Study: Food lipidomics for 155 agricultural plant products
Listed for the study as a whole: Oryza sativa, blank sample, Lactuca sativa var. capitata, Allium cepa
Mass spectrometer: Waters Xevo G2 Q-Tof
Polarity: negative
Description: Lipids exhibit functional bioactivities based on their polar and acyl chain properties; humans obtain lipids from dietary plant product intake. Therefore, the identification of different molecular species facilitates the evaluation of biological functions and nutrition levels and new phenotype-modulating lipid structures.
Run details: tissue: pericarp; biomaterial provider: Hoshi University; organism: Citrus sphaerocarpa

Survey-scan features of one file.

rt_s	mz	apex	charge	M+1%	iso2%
261	124.049	4.6e2	-	-	-
261	144.878	3.7e2	-	-	-
261	909.645	2.9e2	-	-	-
261	1429.048	1.8e2	-	-	-
261	931.700	1.7e2	-	-	-
262	824.554	5.6e2	-	-	-
262	299.203	5.1e2	-	-	-
262	136.051	1.8e2	-	-	-
262	142.881	2.2e2	-	-	-
262	115.004	2.0e2	-	-	-
262	670.442	4.2e2	-	-	-
262	786.594	3.6e2	-	-	-
262	713.518	2.9e2	-	-	-
262	854.613	2.1e2	-	-	-
262	121.042	2.0e2	-	-	-
262	910.651	1.9e2	-	-	-
263	713.506	5.4e2	-	-	-
263	806.557	2.0e2	-	-	-
263	807.549	1.4e2	-	-	-
263	185.049	4.6e2	-	-	-
263	942.561	4.3e2	-	-	-
263	831.591	3.4e2	-	-	-
263	1499.088	1.2e2	-	-	-
263	821.551	3.5e2	-	-	-
263	885.664	2.7e2	-	-	-
263	833.588	2.5e2	-	-	-
263	922.653	1.7e2	-	-	-
263	826.576	4.2e2	-	-	-
263	837.578	4.1e2	-	-	-
263	833.642	3.2e2	-	-	-
263	779.560	2.3e2	-	-	-
263	808.551	1.3e2	-	-	-
263	150.067	1.3e2	-	-	-
264	896.560	4.5e2	-	-	-
264	832.625	3.9e2	-	-	-
264	792.531	3.8e2	-	-	-
264	691.420	1.6e2	-	-	-
264	912.664	2.7e2	-	-	-
264	797.511	2.0e2	-	-	-
265	899.666	5.0e2	-	-	-
265	101.932	1.9e2	-	-	-
265	790.582	6.0e2	-	-	-
265	854.593	3.9e2	-	-	-
265	142.880	3.2e2	-	-	-
265	1500.115	2.7e2	-	-	-
265	1512.098	2.3e2	-	-	-
265	928.659	1.8e2	-	-	-
265	909.665	5.8e2	-	-	-
265	778.568	4.5e2	-	-	-
265	845.574	3.2e2	-	-	-
265	923.656	2.9e2	-	-	-
265	958.703	2.8e2	-	-	-
265	698.479	2.7e2	-	-	-
265	793.524	1.7e2	-	-	-
265	801.554	5.6e2	-	-	-
265	124.050	3.2e2	-	-	-
265	299.202	2.2e2	-	-	-
265	782.535	2.2e2	-	-	-
265	900.667	2.0e2	-	-	-
266	1259.737	4.4e2	-	-	-
266	846.566	4.2e2	-	-	-
266	1259.757	4.8e2	-	-	-
266	815.564	3.2e2	-	-	-
266	766.549	2.8e2	-	-	-
266	932.694	2.3e2	-	-	-
266	833.572	2.3e2	-	-	-
266	137.009	2.0e2	-	-	-
266	779.578	1.8e2	-	-	-
266	880.535	1.6e2	-	-	-
266	989.642	6.2e2	1	43	-
266	842.572	5.5e2	-	-	-
266	872.571	2.8e2	-	-	-
266	1245.717	2.6e2	-	-	-
266	1501.089	1.4e2	-	-	-
266	693.450	4.5e2	-	-	-
266	144.882	3.7e2	-	-	-
266	943.567	1.6e2	-	-	-
266	354.351	1.5e2	-	-	-
266	822.565	1.5e2	-	-	-
267	845.562	4.7e2	-	-	-
267	754.526	2.4e2	-	-	-
267	824.565	1.5e2	-	-	-
267	819.587	3.4e2	-	-	-
267	412.383	3.4e2	-	-	-
267	931.691	5.3e2	-	-	-
267	858.587	1.5e2	-	-	-
267	1565.138	1.2e2	-	-	-
268	1260.749	4.9e2	-	-	-
268	748.590	3.8e2	-	-	-
268	807.560	2.2e2	-	-	-
268	985.533	2.3e2	-	-	-
268	953.494	1.6e2	-	-	-
269	1097.510	4.1e2	-	-	-
269	778.564	3.8e2	-	-	-
269	719.542	3.2e2	-	-	-
269	807.606	1.8e2	-	-	-
269	322.721	1.9e2	-	-	-
270	1000.514	4.1e2	1	30	-
270	821.562	4.1e2	-	-	-
270	919.558	6.3e2	-	-	-
270	983.535	5.5e2	-	-	-
270	693.455	4.9e2	-	-	-
270	819.561	2.4e2	-	-	-
270	1476.085	2.4e2	-	-	-
270	698.489	3.8e2	-	-	-
270	832.606	2.9e2	-	-	-
271	784.503	3.1e2	-	-	-
271	320.716	2.3e2	-	-	-
271	749.599	2.0e2	-	-	-
271	691.444	1.5e2	-	-	-
271	915.681	5.7e2	-	-	-
271	740.521	4.0e2	-	-	-
271	192.022	1.6e2	-	-	-
271	138.018	1.3e2	-	-	-
271	843.588	4.9e2	-	-	-
271	827.555	4.7e2	-	-	-
271	754.536	4.6e2	-	-	-
271	822.554	3.8e2	-	-	-
271	694.454	3.7e2	-	-	-
271	922.628	3.3e2	-	-	-
271	1010.535	2.4e2	-	-	-
271	123.055	1.6e2	-	-	-
272	904.644	3.0e2	1	87	-
272	745.559	2.9e2	-	-	-
272	792.609	2.6e2	-	-	-
272	795.547	2.5e2	-	-	-
272	299.204	2.3e2	-	-	-
272	843.600	5.7e2	-	-	-
272	848.587	3.9e2	-	-	-
272	900.658	2.7e2	-	-	-
272	173.009	2.5e2	-	-	-
272	860.523	1.5e2	-	-	-
272	734.453	1.4e2	-	-	-
273	1009.549	4.9e2	1	70	-
273	136.052	1.4e2	-	-	-
273	922.642	6.0e2	-	-	-
273	821.570	5.6e2	-	-	-
273	903.648	5.2e2	-	-	-
273	925.671	4.1e2	-	-	-
273	133.015	2.8e2	-	-	-
273	762.573	2.5e2	-	-	-
273	905.662	2.1e2	-	-	-
273	840.571	2.8e2	-	-	-
273	698.489	2.8e2	-	-	-
273	755.536	1.8e2	-	-	-
273	919.548	1.6e2	-	-	-
274	915.694	4.5e2	-	-	-
274	1261.735	3.1e2	-	-	-
274	818.556	3.0e2	-	-	-
274	951.507	1.6e2	-	-	-
274	800.550	4.3e2	-	-	-
274	1259.753	3.9e2	-	-	-
274	930.658	3.0e2	1	87	-
274	133.012	3.0e2	-	-	-
274	950.590	2.1e2	-	-	-
274	322.715	1.9e2	-	-	-
274	926.653	1.4e2	-	-	-
275	847.582	4.5e2	-	-	-
275	715.510	2.4e2	-	-	-
275	872.574	1.8e2	-	-	-
275	936.667	1.7e2	-	-	-
275	134.037	1.7e2	-	-	-
275	864.620	1.3e2	-	-	-
275	956.676	2.7e2	-	-	-
275	411.389	1.8e2	-	-	-
275	148.050	2.0e2	-	-	-
275	939.694	4.8e2	1	43	-
275	923.637	3.8e2	-	-	-
275	899.582	1.9e2	-	-	-
275	957.695	1.4e2	-	-	-
276	696.471	5.8e2	-	-	-
276	659.497	3.2e2	-	-	-
276	714.512	2.4e2	-	-	-
276	869.601	1.9e2	-	-	-
276	801.626	1.3e2	-	-	-
276	813.566	4.8e2	-	-	-
276	698.482	3.7e2	-	-	-
276	101.934	3.1e2	-	-	-
276	824.530	1.8e2	-	-	-
276	693.443	5.6e2	-	-	-
276	818.607	5.2e2	-	-	-
276	846.628	4.6e2	1	81	-
276	670.453	4.0e2	-	-	-
276	144.883	3.2e2	-	-	-
276	840.511	2.1e2	-	-	-
277	673.463	5.6e2	-	-	-
277	863.622	4.7e2	-	-	-
277	842.464	3.3e2	-	-	-
277	817.595	2.3e2	-	-	-
277	106.042	1.6e2	-	-	-
277	148.053	1.3e2	-	-	-
277	806.556	2.7e2	-	-	-
277	1529.140	2.7e2	-	-	-
277	1015.656	2.6e2	-	-	-
278	820.550	4.8e2	-	-	-
278	940.689	4.4e2	-	-	-
278	1260.745	3.1e2	-	-	-
278	1273.752	1.8e2	-	-	-
279	810.535	2.2e2	-	-	-
279	106.039	2.9e2	-	-	-
279	833.615	2.5e2	-	-	-
279	843.486	2.3e2	-	-	-
279	734.450	2.0e2	-	-	-
279	821.556	3.8e2	-	-	-
279	142.881	2.1e2	-	-	-
279	121.042	1.9e2	-	-	-
279	180.841	4.9e2	-	-	-
279	745.548	4.2e2	-	-	-
279	915.687	4.2e2	-	-	-
279	762.597	3.3e2	-	-	-
279	873.596	2.3e2	-	-	-
279	715.532	1.7e2	-	-	-
279	320.715	1.6e2	-	-	-
280	959.694	4.0e2	-	-	-
280	1259.722	2.9e2	-	-	-
280	693.441	5.4e2	-	-	-
280	769.443	2.0e2	-	-	-
280	584.525	2.0e2	-	-	-
280	915.665	5.8e2	-	-	-
280	673.475	4.0e2	-	-	-
280	936.666	3.5e2	-	-	-
280	882.556	3.4e2	-	-	-
280	938.662	5.5e2	-	-	-
280	806.574	5.4e2	-	-	-
280	180.839	5.2e2	-	-	-
280	959.724	4.5e2	-	-	-
280	573.503	2.7e2	-	-	-
280	572.502	2.5e2	-	-	-
280	898.589	2.4e2	-	-	-
281	730.540	5.1e2	-	-	-
281	814.555	3.7e2	-	-	-
281	698.492	3.2e2	-	-	-
281	935.668	4.5e2	-	-	-
281	843.596	3.8e2	-	-	-
281	904.644	3.0e2	-	-	-
281	847.583	5.2e2	1	42	-
281	925.674	5.1e2	-	-	-
281	816.569	4.4e2	-	-	-
281	731.547	4.4e2	-	-	-
281	1273.773	1.5e2	-	-	-
282	903.657	5.2e2	-	-	-
282	670.460	2.5e2	-	-	-
282	116.928	1.6e2	-	-	-
282	833.604	2.9e2	-	-	-
282	763.604	2.4e2	-	-	-
282	485.273	1.7e2	-	-	-
282	730.552	6.1e2	-	-	-
282	571.497	5.4e2	-	-	-
282	930.668	5.1e2	1	49	46
282	368.359	4.0e2	-	-	-
282	133.012	4.0e2	-	-	-
282	694.448	2.8e2	-	-	-
282	106.043	2.0e2	-	-	-
282	1260.744	1.9e2	-	-	-
282	159.973	1.8e2	-	-	-
282	844.594	2.3e2	-	-	-
282	148.051	2.0e2	-	-	-
283	959.704	4.3e2	-	-	-
283	144.880	2.7e2	-	-	-
283	964.694	4.3e2	-	-	-
283	991.642	3.7e2	-	-	-
283	1259.741	3.0e2	-	-	-
283	924.651	3.0e2	-	-	-
283	101.932	2.9e2	-	-	-
283	130.038	2.5e2	-	-	-
283	822.574	1.9e2	-	-	-
283	134.038	1.5e2	-	-	-
284	1002.526	4.8e2	1	43	-
284	986.549	5.9e2	-	-	-
284	929.679	4.5e2	-	-	-
284	960.726	4.4e2	-	-	-
284	670.443	2.6e2	-	-	-
284	905.647	1.9e2	-	-	-
284	137.008	1.9e2	-	-	-
284	953.653	1.5e2	-	-	-
284	842.588	5.5e2	-	-	-
284	142.884	3.3e2	-	-	-
284	1100.530	2.4e2	-	-	-
284	806.579	2.4e2	-	-	-
284	322.715	2.0e2	-	-	-
284	133.015	2.6e2	-	-	-
284	173.115	1.5e2	-	-	-
284	734.453	1.4e2	-	-	-
285	802.558	5.5e2	-	-	-
285	820.571	5.2e2	-	-	-
285	683.468	2.2e2	-	-	-
285	197.806	2.1e2	-	-	-
285	844.564	1.3e2	-	-	-
285	320.717	5.4e2	-	-	-
285	893.657	3.4e2	-	-	-
285	874.524	2.9e2	-	-	-
285	685.470	2.9e2	-	-	-
285	1099.533	1.7e2	-	-	-
285	696.480	3.9e2	-	-	-
285	845.606	1.8e2	-	-	-
285	192.027	1.5e2	-	-	-
285	914.670	5.3e2	-	-	-
285	826.560	3.4e2	-	-	-
285	698.484	2.5e2	-	-	-
285	121.041	2.4e2	-	-	-
285	903.635	1.8e2	-	-	-
285	860.586	1.6e2	-	-	-
286	115.003	2.9e2	-	-	-
286	814.546	2.8e2	-	-	-
286	629.357	2.2e2	-	-	-
286	694.463	1.3e2	-	-	-
286	324.717	1.2e2	-	-	-
286	806.611	2.2e2	-	-	-
286	133.011	2.2e2	-	-	-
286	136.051	1.8e2	-	-	-
286	928.668	4.1e2	-	-	-
286	803.565	2.5e2	-	-	-
286	820.595	2.2e2	-	-	-
287	1012.558	2.2e2	-	-	-
287	706.557	1.9e2	-	-	-
287	804.576	5.7e2	-	-	-
287	142.881	3.7e2	-	-	-
287	874.654	1.6e2	-	-	-
287	704.558	5.1e2	-	-	-
287	827.564	2.9e2	-	-	-
287	180.839	5.8e2	-	-	-
287	714.593	4.6e2	-	-	-
287	960.709	3.5e2	-	-	-
287	842.577	2.8e2	-	-	-
287	936.647	2.3e2	-	-	-
287	1487.123	1.8e2	-	-	-
287	734.469	1.8e2	-	-	-
287	857.610	1.4e2	-	-	-
287	875.618	1.3e2	-	-	-
288	299.198	4.4e2	-	-	-
288	670.448	4.1e2	-	-	-
288	943.688	2.7e2	-	-	-
288	821.571	2.0e2	-	-	-
288	668.580	6.2e2	-	-	-
288	673.474	5.6e2	1	45	-
288	693.442	4.5e2	-	-	-
288	805.570	3.3e2	-	-	-
288	953.699	5.4e2	-	-	-
288	976.630	5.0e2	-	-	-
288	704.568	4.5e2	-	-	-
288	324.711	2.5e2	-	-	-
289	863.654	4.6e2	-	-	-
289	820.604	2.9e2	-	-	-
289	898.673	2.4e2	-	-	-
289	899.658	6.0e2	-	-	-
289	929.633	4.2e2	-	-	-
289	134.896	1.6e2	-	-	-
289	121.036	1.4e2	-	-	-
290	670.444	5.2e2	-	-	-
290	819.600	3.7e2	-	-	-
290	1273.764	1.3e2	-	-	-
290	831.588	4.9e2	1	57	-
290	903.666	2.9e2	-	-	-
290	802.563	5.2e2	-	-	-
290	133.013	2.7e2	-	-	-
290	683.463	1.8e2	-	-	-
290	696.462	4.2e2	-	-	-
290	661.510	3.3e2	-	-	-
290	963.696	2.4e2	-	-	-
291	816.570	5.9e2	-	-	-
291	698.487	5.3e2	-	-	-
291	879.641	2.8e2	-	-	-
291	142.883	1.9e2	-	-	-
291	146.966	1.8e2	-	-	-
291	691.435	1.6e2	-	-	-
291	841.583	5.3e2	-	-	-
291	976.681	5.1e2	-	-	-
291	826.547	3.7e2	-	-	-
291	694.449	3.1e2	-	-	-
291	160.054	1.7e2	-	-	-
291	818.593	5.9e2	-	-	-
291	952.686	2.8e2	-	-	-
291	137.030	2.1e2	-	-	-
291	820.569	1.9e2	-	-	-
291	115.001	1.4e2	-	-	-
291	299.198	4.8e2	-	-	-
291	774.588	3.3e2	-	-	-
291	107.023	1.6e2	-	-	-
292	862.634	6.0e2	-	-	-
292	954.677	4.2e2	-	-	-
292	700.499	3.3e2	-	-	-
292	917.672	3.1e2	-	-	-
292	940.705	2.0e2	-	-	-
292	195.807	1.6e2	-	-	-
292	815.644	5.8e2	-	-	-
292	768.545	5.3e2	-	-	-
292	121.041	3.9e2	-	-	-
292	673.481	3.8e2	-	-	-
292	134.034	3.5e2	-	-	-
292	757.549	2.3e2	-	-	-
292	817.582	2.2e2	-	-	-
292	806.577	1.6e2	-	-	-
292	1260.732	1.4e2	-	-	-
292	685.491	1.3e2	-	-	-
293	144.876	4.3e2	-	-	-
293	952.695	3.6e2	-	-	-
293	803.576	2.8e2	-	-	-
293	819.604	2.0e2	-	-	-
293	197.804	1.3e2	-	-	-
293	670.453	3.8e2	-	-	-
